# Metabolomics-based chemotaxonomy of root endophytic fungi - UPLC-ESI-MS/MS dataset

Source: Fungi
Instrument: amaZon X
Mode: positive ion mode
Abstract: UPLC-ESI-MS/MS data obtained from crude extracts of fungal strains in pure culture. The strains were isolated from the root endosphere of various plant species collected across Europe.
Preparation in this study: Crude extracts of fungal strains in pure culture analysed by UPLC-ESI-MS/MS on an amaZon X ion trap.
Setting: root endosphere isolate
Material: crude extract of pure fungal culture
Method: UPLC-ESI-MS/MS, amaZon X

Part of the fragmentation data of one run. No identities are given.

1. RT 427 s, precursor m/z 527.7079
mz,intensity
277.010,14
291.141,8
293.021,24
294.050,5
319.035,24
320.047,28
321.053,13
335.081,14
337.135,5
346.999,15
418.126,5
446.064,9
449.018,7
463.068,8
473.096,5
481.016,8
485.007,8
491.066,13
492.085,9
509.106,21
510.030,14
511.034,100

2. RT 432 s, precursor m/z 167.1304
mz,intensity
119.130,100
121.055,4
147.022,12
148.116,29

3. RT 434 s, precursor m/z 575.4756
mz,intensity
181.110,4
319.093,9
320.096,3
355.041,2
495.098,3
513.096,8
515.016,4
527.015,4
531.059,100
532.045,33
533.077,6
539.037,4
540.079,3
541.038,10
545.051,6
556.035,5
557.073,12
558.056,5
559.012,75

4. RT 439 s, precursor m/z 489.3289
mz,intensity
281.015,59
282.023,8
283.007,29
283.992,3
284.980,2
299.061,3
386.996,3
443.034,5
444.107,3
453.011,86
454.045,30
455.078,5
461.059,4
470.989,100
472.010,31
472.964,4

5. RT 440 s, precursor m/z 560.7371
mz,intensity
263.023,18
276.931,17
278.941,25
279.983,16
291.048,21
319.053,84
320.063,55
321.059,18
335.100,17
337.034,36
355.029,21
368.052,16
507.076,30
523.022,15
525.077,79
526.040,21
540.984,63
541.225,18
541.980,31
542.171,13
543.025,100
544.046,33

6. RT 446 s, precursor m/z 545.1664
mz,intensity
233.019,23
249.058,10
260.998,78
262.014,19
263.054,14
277.023,43
278.028,10
278.998,26
280.013,22
281.077,7
294.999,7
319.046,100
320.073,44
321.070,14
337.041,89
338.029,21
491.048,8
509.029,33
510.015,10
527.059,62
528.044,23
529.005,28

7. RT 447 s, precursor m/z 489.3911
mz,intensity
281.025,29
282.021,8
283.026,15
295.038,8
299.025,5
309.102,5
415.175,5
429.011,5
443.031,11
443.988,6
444.193,6
453.009,65
453.975,24
454.256,5
455.219,6
469.966,6
470.214,11
471.028,100
472.008,29
472.221,11
473.021,9
473.262,6

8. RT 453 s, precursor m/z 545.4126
mz,intensity
277.009,11
279.061,8
280.059,7
302.057,10
319.076,23
320.066,13
320.968,10
347.049,17
449.073,7
451.063,12
463.046,8
467.015,30
467.995,12
473.024,11
491.061,50
492.065,10
499.030,9
509.018,100
509.989,29
510.998,8
527.048,71
528.023,20

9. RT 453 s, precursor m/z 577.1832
mz,intensity
163.072,21
164.076,3
175.014,4
181.075,100
182.054,9
258.928,6
355.178,3
397.047,8
401.928,3
467.068,13
495.334,7
502.897,6
533.046,3
540.969,2
542.180,4
543.014,8
543.215,5
548.397,3
558.009,3
558.965,25
559.969,16
560.977,11

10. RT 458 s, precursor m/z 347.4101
mz,intensity
197.145,3
201.026,4
211.134,11
212.119,3
227.182,3
229.127,7
231.231,7
239.092,8
240.064,2
255.213,4
257.104,100
258.088,16
265.167,6
269.140,7
275.155,9
276.128,3
283.165,4
293.161,8
311.152,52
312.186,12
329.150,55
330.225,10

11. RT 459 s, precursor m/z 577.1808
mz,intensity
162.977,6
181.058,38
335.246,3
339.049,6
375.233,4
403.050,9
467.048,6
514.050,10
514.992,4
525.071,6
530.126,11
533.046,57
534.079,12
541.047,18
542.164,13
543.161,5
557.277,5
558.020,11
558.199,6
559.052,100
560.054,38
561.019,29

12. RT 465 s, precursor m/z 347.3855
mz,intensity
187.165,3
201.135,3
211.122,4
225.220,3
227.152,3
231.127,7
239.145,6
243.099,3
251.213,5
257.124,51
258.125,8
265.191,8
269.158,6
275.173,6
283.194,7
293.148,14
301.191,3
311.168,100
312.169,20
329.146,75
329.807,3
330.145,12

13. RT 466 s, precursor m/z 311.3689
mz,intensity
171.127,11
173.065,12
183.151,37
195.101,13
197.087,17
209.122,40
211.142,17
223.123,50
225.178,41
227.125,18
237.047,18
239.153,18
249.112,19
251.120,54
255.066,26
265.147,98
266.127,23
269.138,43
275.138,23
283.151,28
293.178,100
294.130,26

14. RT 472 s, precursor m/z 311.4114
mz,intensity
155.077,10
159.077,16
171.102,18
183.076,22
185.121,19
195.030,14
197.114,17
199.138,16
209.129,33
211.039,15
223.080,22
225.160,30
237.021,14
241.099,9
251.114,45
255.151,27
265.180,100
269.107,28
275.133,28
283.173,28
293.150,89
294.221,11

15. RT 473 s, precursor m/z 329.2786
mz,intensity
159.149,6
209.071,7
211.074,5
213.080,7
223.133,7
225.119,14
227.149,5
229.083,6
239.164,5
241.098,5
249.069,5
251.046,5
255.113,7
257.103,11
265.152,20
281.161,10
283.204,19
293.177,21
309.166,23
310.163,6
311.157,100
312.125,7

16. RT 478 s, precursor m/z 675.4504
mz,intensity
209.085,8
223.283,12
225.134,8
237.166,11
239.127,7
255.161,14
265.114,20
269.094,11
283.162,52
284.150,7
293.128,35
294.174,8
311.148,100
312.193,22
329.144,74
330.172,17
639.274,13
640.260,14
656.533,9
656.911,9
657.235,60
658.328,35

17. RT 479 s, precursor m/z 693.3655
mz,intensity
209.035,7
265.193,12
275.170,5
283.105,12
293.118,15
311.169,72
312.160,13
328.760,7
329.160,62
330.161,22
347.141,17
348.203,6
639.264,10
656.586,5
657.207,41
657.823,7
658.189,16
674.248,9
675.109,100
675.344,9
675.827,24
676.226,40

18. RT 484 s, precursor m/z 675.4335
mz,intensity
195.119,6
209.167,18
223.112,9
225.135,11
227.106,9
251.187,11
255.194,10
265.172,29
275.115,7
283.153,26
293.138,31
311.172,100
312.200,17
329.182,65
330.175,13
639.302,13
640.320,11
656.278,8
657.185,41
657.672,6
658.084,14
658.319,12

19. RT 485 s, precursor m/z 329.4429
mz,intensity
159.057,2
161.142,2
187.077,2
201.054,3
209.104,5
217.124,3
223.151,4
225.126,18
226.183,5
227.081,4
243.154,5
251.149,4
255.150,4
265.152,14
266.172,3
269.125,2
275.155,4
283.166,8
293.157,12
294.161,3
311.138,100
312.150,23

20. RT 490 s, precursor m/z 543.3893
mz,intensity
277.056,14
278.983,7
302.083,8
319.076,28
320.090,11
335.044,6
337.041,9
363.022,19
457.061,8
465.004,20
469.016,17
479.023,11
483.019,32
483.977,11
485.012,11
489.031,8
497.055,9
501.019,8
507.065,23
508.074,9
525.049,100
526.084,29

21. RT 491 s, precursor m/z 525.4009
mz,intensity
277.042,48
278.029,15
291.042,16
293.014,17
301.045,17
302.012,20
309.025,13
319.080,100
320.083,74
336.970,19
363.010,22
365.036,12
415.993,15
465.138,18
467.018,14
479.091,22
480.034,13
483.002,39
489.052,19
490.115,14
497.023,14
507.056,42

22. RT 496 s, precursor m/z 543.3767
mz,intensity
261.071,13
277.021,35
278.034,11
279.009,23
280.015,10
319.063,58
320.072,24
335.099,11
337.063,18
362.996,27
465.006,12
468.996,17
482.982,36
484.011,13
485.057,13
489.055,10
501.020,13
507.054,32
508.018,12
525.036,100
526.043,33
527.001,10

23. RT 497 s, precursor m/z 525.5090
mz,intensity
276.992,36
277.989,19
291.092,20
293.020,20
301.054,13
317.081,10
319.071,100
320.060,59
321.081,12
337.007,19
347.045,15
363.002,10
461.087,14
465.040,27
479.031,14
482.977,26
489.021,15
491.127,16
506.273,12
507.110,56
508.112,17
509.075,17

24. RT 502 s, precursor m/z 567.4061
mz,intensity
513.110,6
531.081,46
532.080,15
533.109,4
549.099,100
550.049,31
551.090,5

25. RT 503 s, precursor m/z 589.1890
mz,intensity
217.959,12
227.147,12
313.054,12
355.022,12
357.867,12
397.157,8
401.176,48
415.121,15
423.147,11
439.131,26
465.084,14
485.065,10
513.202,23
540.953,8
547.086,11
552.945,8
553.201,40
554.271,25
570.112,11
571.117,100
572.261,12
573.067,16

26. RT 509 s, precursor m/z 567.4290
mz,intensity
513.122,8
514.118,3
531.111,92
532.074,33
533.050,7
549.072,100
550.062,26
551.099,4

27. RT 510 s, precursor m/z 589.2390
mz,intensity
332.147,12
355.124,15
398.193,18
419.173,15
423.075,25
449.041,28
450.100,15
465.034,39
525.056,22
534.962,14
543.024,14
545.218,15
553.090,33
554.289,25
557.045,20
569.929,15
570.139,18
571.076,100
571.246,19
571.993,41
573.080,40
575.917,12

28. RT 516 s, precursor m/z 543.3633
mz,intensity
249.039,12
263.034,16
277.018,55
278.033,29
279.020,100
280.045,25
291.026,27
292.096,9
302.066,13
319.066,82
320.041,62
321.043,13
337.025,33
363.012,23
439.053,10
464.979,12
479.063,9
482.983,38
507.024,17
508.070,9
525.046,51
526.064,16

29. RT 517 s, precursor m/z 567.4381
mz,intensity
512.979,3
531.094,43
532.088,12
533.038,4
549.081,100
550.067,33
551.029,8

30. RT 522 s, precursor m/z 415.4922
mz,intensity
119.093,100
120.101,12
127.001,7
133.063,12
134.035,4
146.054,2
151.019,3
217.043,3
246.997,7
258.948,4
277.013,13
278.002,3
279.200,3
295.040,29
296.092,2
397.129,20
398.133,6

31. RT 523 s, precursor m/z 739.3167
mz,intensity
319.090,2
337.150,2
541.010,27
542.066,11
559.049,49
560.029,12
679.038,5
703.159,3
704.094,2
721.069,100
722.038,26

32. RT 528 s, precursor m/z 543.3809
mz,intensity
261.011,9
261.981,11
263.043,14
273.129,12
277.018,62
278.009,21
279.018,82
280.017,19
291.038,17
302.042,11
319.063,100
320.083,45
321.055,18
337.073,19
363.022,16
465.079,13
479.033,16
481.055,10
482.973,33
507.034,21
525.038,68
526.013,11

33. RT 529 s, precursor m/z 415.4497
mz,intensity
117.087,3
119.096,100
120.082,9
127.102,2
133.089,10
151.041,2
227.096,4
232.053,3
234.803,3
246.983,9
259.068,8
267.077,3
277.048,11
278.013,4
279.075,4
295.049,26
317.022,2
325.247,3
369.184,3
396.124,4
397.133,14
398.079,8

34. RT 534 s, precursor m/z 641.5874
mz,intensity
269.057,2
288.070,17
289.048,4
306.061,10
308.260,2
336.160,2
354.150,3
423.207,4
462.302,2
480.273,5
481.292,3
492.257,4
536.065,3
595.150,2
597.239,29
598.222,10
613.274,3
623.222,100
624.248,33
625.222,7

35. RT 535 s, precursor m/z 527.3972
mz,intensity
163.095,17
181.061,69
182.057,4
227.105,3
245.158,3
265.091,3
283.160,8
293.182,11
311.189,16
312.144,3
329.150,21
330.177,7
337.088,3
425.147,5
473.213,4
481.146,5
491.193,15
492.211,5
508.653,5
509.209,100
510.126,16
510.301,4

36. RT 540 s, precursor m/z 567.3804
mz,intensity
513.087,3
514.158,2
523.068,12
524.089,3
531.087,76
532.074,26
533.099,6
548.143,8
549.091,100
550.084,28
551.073,8

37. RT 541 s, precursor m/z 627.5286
mz,intensity
185.051,5
209.143,5
272.093,10
273.078,9
290.087,23
310.250,6
324.189,5
338.175,10
356.186,7
425.237,5
469.089,4
498.231,4
499.271,5
522.204,6
563.237,5
582.235,16
583.153,6
599.157,6
609.251,12
610.218,100
611.231,32
612.242,5

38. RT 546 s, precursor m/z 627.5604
mz,intensity
185.084,6
209.198,5
226.207,3
272.106,6
273.084,8
290.082,11
310.255,5
338.230,24
339.211,6
356.273,7
425.290,5
441.243,3
443.283,4
481.277,7
522.275,13
523.298,6
582.249,20
583.268,9
609.320,16
610.235,100
611.195,31
612.155,4

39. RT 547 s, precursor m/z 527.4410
mz,intensity
163.059,8
181.086,34
182.164,3
227.051,3
265.214,2
283.072,3
293.168,4
294.081,2
310.241,3
311.144,10
329.197,8
330.177,2
425.156,4
473.182,2
490.760,3
491.151,6
492.203,2
493.040,3
508.379,3
509.213,100
510.218,22
511.231,9

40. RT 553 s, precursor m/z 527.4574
mz,intensity
163.059,8
181.047,17
277.023,15
293.039,19
319.056,66
320.005,21
321.062,14
329.190,10
335.040,7
337.079,23
338.075,7
418.112,8
449.034,11
463.108,7
465.093,13
467.078,51
468.010,14
484.969,15
491.041,33
492.165,12
509.097,100
510.118,37

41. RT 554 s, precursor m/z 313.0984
mz,intensity
159.186,21
171.122,29
183.134,21
197.120,31
201.080,28
211.099,33
215.101,21
225.116,63
226.119,26
227.186,41
239.091,33
243.103,23
251.160,38
253.128,29
265.176,100
266.128,23
267.198,61
277.196,43
283.185,28
293.169,94
294.286,57
295.202,59

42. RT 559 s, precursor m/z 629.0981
mz,intensity
226.219,6
257.060,6
274.091,22
275.133,40
292.111,43
293.130,6
310.254,8
316.114,5
338.221,20
356.224,14
425.227,16
496.267,15
524.270,23
542.162,13
582.279,5
585.264,6
601.284,14
602.292,6
610.291,9
611.295,100
612.237,86
613.233,21

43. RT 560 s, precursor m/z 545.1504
mz,intensity
266.115,3
281.020,3
309.089,6
337.059,42
338.057,10
339.068,34
340.042,3
357.084,3
456.960,4
482.104,5
483.108,3
499.057,89
500.045,25
501.131,11
509.078,30
509.982,4
511.034,4
517.007,8
526.072,81
527.043,100
528.023,26
529.086,6

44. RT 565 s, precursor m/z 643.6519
mz,intensity
226.181,5
269.079,2
288.031,18
289.047,3
306.080,10
338.207,6
356.160,2
425.302,4
482.313,6
494.245,6
495.230,3
538.194,2
598.113,3
599.265,26
600.215,9
625.222,100
626.255,34
627.170,4

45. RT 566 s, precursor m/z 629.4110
mz,intensity
226.227,13
257.113,14
258.013,7
274.062,15
275.090,52
276.031,7
280.073,7
292.038,40
293.002,9
310.296,7
338.207,13
356.004,11
356.278,11
425.162,16
443.209,7
496.288,12
524.289,31
542.283,8
601.271,14
611.246,100
612.203,90
613.248,21

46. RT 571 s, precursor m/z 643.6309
mz,intensity
226.195,2
269.996,2
288.083,13
289.111,2
306.088,12
307.073,2
338.211,5
356.126,2
425.218,6
443.229,2
482.231,7
494.236,6
495.313,2
538.203,3
599.246,25
600.246,11
615.240,4
616.270,2
625.231,100
626.229,39
627.242,10

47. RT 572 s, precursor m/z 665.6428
mz,intensity
197.057,7
328.105,8
335.057,7
360.216,16
361.222,3
437.236,6
443.200,11
461.191,4
504.231,13
516.239,34
517.251,13
518.229,4
534.239,100
535.215,29
536.304,8
548.203,5
560.237,14
561.186,5
621.263,19
622.235,6
637.264,7
647.252,7

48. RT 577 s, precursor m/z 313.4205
mz,intensity
159.110,11
173.085,9
187.151,9
189.113,12
197.049,11
199.120,9
205.064,9
211.159,20
213.159,18
225.173,15
227.160,46
228.166,28
229.102,11
231.118,17
243.173,8
253.193,22
257.139,30
267.171,100
268.169,19
277.107,20
295.139,53
296.228,10

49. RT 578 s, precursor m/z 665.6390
mz,intensity
197.070,3
328.099,6
332.235,3
335.069,5
335.949,3
360.124,13
361.221,4
437.165,5
443.182,9
444.169,4
461.134,4
476.241,5
504.204,5
516.289,28
517.190,7
534.252,100
535.242,33
560.218,14
621.217,21
622.242,8
637.295,6
647.233,7

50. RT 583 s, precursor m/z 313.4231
mz,intensity
159.128,9
171.154,14
187.148,12
197.169,11
203.107,8
205.148,8
211.133,20
213.195,13
225.149,15
227.173,41
228.195,28
229.117,12
231.139,13
239.159,10
251.127,10
253.129,29
257.120,19
267.148,100
268.138,19
277.157,17
295.127,49
296.179,13

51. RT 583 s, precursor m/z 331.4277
mz,intensity
211.151,2
225.142,3
227.170,11
228.163,2
253.161,2
267.162,18
268.189,4
277.182,4
285.218,3
295.167,15
296.186,2
313.173,100
314.141,21

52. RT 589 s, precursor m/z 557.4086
mz,intensity
205.070,6
233.024,24
234.065,6
261.014,100
262.034,35
263.029,6
263.984,3
276.991,7
277.956,3
291.001,5
293.060,6
319.074,17
320.083,7
321.080,3
333.017,5
351.093,7
352.084,4
421.021,11
439.015,7
467.005,24
525.023,12
526.135,3

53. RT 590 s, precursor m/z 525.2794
mz,intensity
277.008,31
278.130,8
291.109,9
301.084,8
302.098,9
308.970,9
319.004,100
320.025,34
335.064,8
336.987,17
361.024,10
363.023,12
377.008,8
437.095,7
465.014,20
466.033,7
479.052,18
483.011,27
483.900,10
489.017,12
507.045,39
508.048,15

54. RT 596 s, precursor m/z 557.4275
mz,intensity
229.063,14
232.991,23
261.018,100
262.068,24
263.016,13
277.053,9
319.063,19
320.049,9
333.072,6
351.063,9
415.170,6
438.909,5
466.991,23
473.366,6
503.311,6
521.408,28
522.395,6
525.031,18
538.200,7
539.378,38
540.295,19
541.330,6

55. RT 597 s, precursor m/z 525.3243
mz,intensity
267.002,11
277.016,34
290.997,23
292.047,9
293.042,16
308.974,10
319.049,100
320.067,45
321.103,10
335.094,15
337.061,11
342.143,14
361.044,9
362.988,34
464.243,9
466.045,9
479.060,13
480.004,16
482.997,28
489.037,13
507.158,47
508.267,25

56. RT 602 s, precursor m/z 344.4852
mz,intensity
102.119,29
103.131,6
120.117,100
186.166,3
199.178,2
223.084,2
254.084,2
282.224,2
298.175,2
300.349,83
301.325,17
307.173,6
309.196,3
323.309,2
325.141,4
327.244,13
328.131,2

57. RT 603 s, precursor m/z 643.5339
mz,intensity
227.125,3
288.071,18
289.083,3
306.058,10
338.191,6
356.193,2
425.262,3
482.245,3
483.269,3
494.238,5
538.138,2
599.275,25
600.298,7
615.165,5
624.213,2
625.231,100
626.221,45
627.232,8

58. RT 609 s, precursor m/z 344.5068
mz,intensity
102.123,80
120.136,86
157.149,30
163.088,52
184.229,27
229.147,33
240.255,63
241.229,36
259.085,24
281.099,35
286.123,35
293.083,25
300.333,100
301.220,29
307.177,27
315.209,32
317.043,40
321.993,26
325.181,96
326.224,24
327.275,94
342.252,36

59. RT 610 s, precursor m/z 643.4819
mz,intensity
226.135,3
288.054,13
306.077,17
310.266,4
338.245,4
356.141,3
425.167,3
443.286,3
464.227,2
482.173,4
483.314,4
494.202,5
538.220,7
597.309,3
598.188,4
599.261,25
600.253,8
615.285,3
624.448,10
625.217,100
626.193,36
627.165,9

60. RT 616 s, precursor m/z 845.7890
mz,intensity
516.059,4
534.300,9
535.245,6
536.328,3
647.176,8
665.235,100
666.219,39
667.292,5
684.312,4
696.383,12
697.294,4
714.318,55
715.290,21
716.359,7
740.230,4
797.061,4
801.377,7
802.317,4
825.423,7
826.407,5
827.278,5
828.289,3

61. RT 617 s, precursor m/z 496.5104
mz,intensity
184.059,19
477.231,3
478.305,100
479.288,29
480.320,6

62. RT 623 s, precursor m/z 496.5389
mz,intensity
184.080,22
259.071,7
277.113,6
282.272,6
369.084,7
371.254,6
398.028,7
400.355,7
409.268,10
426.300,6
437.012,8
449.266,8
450.234,8
451.129,8
452.398,11
461.220,16
466.072,8
477.270,23
478.301,100
479.243,57
480.308,45
485.661,6

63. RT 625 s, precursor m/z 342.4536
mz,intensity
131.077,7
151.084,6
155.128,97
156.150,10
186.226,100
187.231,32
200.087,9
214.963,12
227.141,6
237.085,6
245.152,10
255.184,8
269.050,6
271.116,7
283.032,7
299.155,7
299.928,6
305.093,14
307.048,8
323.237,29
324.183,13
325.214,22
